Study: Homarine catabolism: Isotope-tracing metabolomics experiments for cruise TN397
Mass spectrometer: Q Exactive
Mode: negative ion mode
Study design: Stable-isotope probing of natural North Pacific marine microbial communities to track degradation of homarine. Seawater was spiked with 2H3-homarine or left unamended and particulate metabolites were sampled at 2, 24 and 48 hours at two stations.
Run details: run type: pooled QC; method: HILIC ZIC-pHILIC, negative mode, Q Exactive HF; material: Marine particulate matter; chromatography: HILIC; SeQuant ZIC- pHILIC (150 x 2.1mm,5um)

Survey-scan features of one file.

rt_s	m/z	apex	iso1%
808	61.0270	9.5e4	-
808	230.1048	8.5e4	-
809	61.0013	3.8e5	-
809	132.9834	1.7e5	-
809	185.9491	5.7e4	-
809	226.0734	5.0e4	-
810	80.0243	7.9e4	-
810	91.0389	6.8e4	-
810	190.0618	6.6e4	-
810	153.0298	5.2e4	-
810	149.0825	5.1e4	-
810	126.0187	4.8e4	-
811	220.0838	4.7e4	-
812	99.0077	5.2e4	-
813	228.0889	1.2e5	-
813	227.1048	5.0e4	-
813	83.0320	4.6e4	-
814	122.0238	4.4e4	-
815	87.0076	2.0e5	-
815	61.0367	1.0e5	-
815	61.0046	8.6e4	-
815	99.0553	6.4e4	-
816	119.0434	5.6e4	-
816	127.0140	5.6e4	-
816	227.0690	4.9e4	-
817	103.0026	4.6e5	-
817	115.0027	1.7e5	-
817	100.0030	9.8e4	-
817	126.0300	8.1e4	-
817	155.0454	5.7e4	-
817	61.0097	5.7e4	-
818	177.0777	3.3e5	-
818	111.0190	3.1e5	-
818	84.0273	1.5e5	-
818	115.0503	8.5e4	-
818	85.0396	8.3e4	-
818	180.0773	8.1e4	-
818	109.0033	6.5e4	-
818	203.0572	4.9e4	-
818	156.0407	4.5e4	-
818	185.9492	4.4e4	-
818	242.1049	4.3e4	-
819	73.0158	3.3e5	-
819	67.0289	3.2e5	-
819	114.0187	2.0e5	-
819	66.0166	6.0e4	-
819	228.0700	5.6e4	-
819	178.0729	5.5e4	-
819	153.0661	4.2e4	-
820	61.0361	1.0e5	-
820	241.0845	6.2e4	-
820	158.9557	5.1e4	-
820	139.0617	4.6e4	-
821	205.0727	8.7e4	-
821	160.0874	4.4e4	-
821	102.0186	4.3e4	-
822	100.9846	1.5e5	-
823	132.0194	7.6e4	-
823	164.0571	5.1e4	-
824	111.0554	4.8e5	-
824	135.0303	1.6e5	-
824	117.0198	1.6e5	-
824	164.0823	1.5e5	-
824	203.0935	1.4e5	-
824	117.0448	1.1e5	-
824	119.0353	1.1e5	-
824	158.0716	1.0e5	-
824	132.0387	7.4e4	-
824	141.0297	7.3e4	-
824	164.0653	7.3e4	-
824	239.1055	7.2e4	-
824	147.0556	7.0e4	-
824	255.1001	6.7e4	-
824	176.0653	6.2e4	-
824	83.0321	5.7e4	-
824	215.0936	4.9e4	-
824	197.0829	4.7e4	-
824	163.0700	4.4e4	-
825	150.0301	1.5e5	-
825	123.0303	6.2e4	-
825	144.0195	5.4e4	-
828	188.9540	5.1e4	-
829	61.9982	1.3e5	-
829	61.0271	9.5e4	-
829	228.0701	5.0e4	-
829	112.0030	4.4e4	-
830	65.9974	4.7e5	-
830	158.0465	1.5e5	-
830	107.0370	1.4e5	-
830	97.0032	9.4e4	-
830	68.0243	8.2e4	-
830	226.0735	7.3e4	-
830	61.0430	6.1e4	-
830	83.0434	5.9e4	-
830	136.0143	4.6e4	-
833	289.0336	1.3e5	-
834	112.0506	6.3e4	-
834	135.0384	5.2e4	-
834	144.0195	4.5e4	-
835	179.0557	2.9e5	-
835	61.0015	2.0e5	-
835	171.1384	6.1e4	-
836	239.1056	6.2e4	-
836	134.0545	5.8e4	-
836	152.0823	5.1e4	-
837	99.0077	5.9e4	-
837	162.0301	4.6e4	-
838	61.0174	3.0e5	-
838	87.0189	1.2e5	-
838	182.0467	5.0e4	-
838	131.0435	4.9e4	-
839	241.0121	8.9e4	-
839	96.0193	6.1e4	-
839	69.0163	4.5e4	-
839	165.0408	4.4e4	-
840	75.9935	1.3e5	-
840	214.0799	8.9e4	-
840	122.0544	5.0e4	-
841	155.0455	5.3e4	-
841	61.0090	4.6e4	-
841	136.0144	4.2e4	-
842	61.0102	5.6e4	-
842	158.0546	5.4e4	-
843	164.0652	5.1e4	-
843	172.0704	4.8e4	-
843	237.0894	4.6e4	-
844	132.0293	5.8e4	-
844	141.0297	4.5e4	-
844	201.0891	4.4e4	-
846	108.0323	4.6e4	-
847	188.9540	7.5e4	-
848	183.9510	4.2e4	-
851	218.1048	4.8e4	-
851	103.9979	4.5e4	-
852	146.0352	1.7e5	-
852	107.0369	9.5e4	-
852	243.1000	4.6e4	-
853	150.9588	4.5e4	-
855	172.9763	7.8e4	-
855	61.0101	5.4e4	-
855	140.9648	1.3e5	-
855	61.0052	1.0e5	-
855	206.9522	8.7e4	-
855	200.0575	6.9e4	-
856	149.0084	5.1e4	-
857	156.9424	1.1e5	-
857	92.9589	6.3e4	-
859	92.0244	5.2e5	-
859	132.9834	2.2e5	-
860	128.0092	9.3e4	-
860	138.0188	9.0e4	-
861	112.9983	3.0e5	-
861	210.0593	2.4e5	-
861	93.0196	1.9e5	-
861	168.9806	1.7e5	-
861	112.0142	1.6e5	-
861	68.0243	1.4e5	-
861	259.0229	8.3e4	-
861	114.0550	4.5e4	-
861	109.0146	4.3e4	-
862	96.0193	1.0e5	-
862	200.9861	7.3e4	-
863	119.0354	9.1e4	-
863	164.0652	5.0e4	-
863	160.0702	4.8e4	-
863	211.9120	4.2e4	-
864	135.9701	7.2e4	-
864	134.9810	7.2e4	-
864	190.9744	5.8e4	-
865	148.9611	2.2e5	-
865	92.0495	1.7e5	-
865	61.0039	1.1e5	-
865	135.0192	8.1e4	-
865	147.0304	7.7e4	-
865	61.0430	6.1e4	-
865	61.0105	5.9e4	-
865	153.0299	5.0e4	-
866	223.0459	1.2e5	-
867	149.0825	5.3e4	-
867	76.9902	1.4e5	-
867	157.1227	1.2e5	-
867	72.0080	1.1e5	-
867	99.0553	6.7e4	-
867	133.9843	6.3e4	-
868	202.0732	1.6e5	-
868	205.1596	6.7e4	-
868	167.0569	5.3e4	-
868	118.0037	4.5e4	-
869	98.0349	1.6e5	-
869	94.0036	1.5e5	-
869	201.0780	1.4e5	-
869	120.0194	1.4e5	-
869	132.0194	8.5e4	-
869	137.0541	8.1e4	-
869	117.0448	6.6e4	-
869	132.0388	5.4e4	-
869	132.0294	4.6e4	-
871	132.9834	1.8e5	-
871	61.0044	6.0e4	-
871	147.0556	4.7e4	-
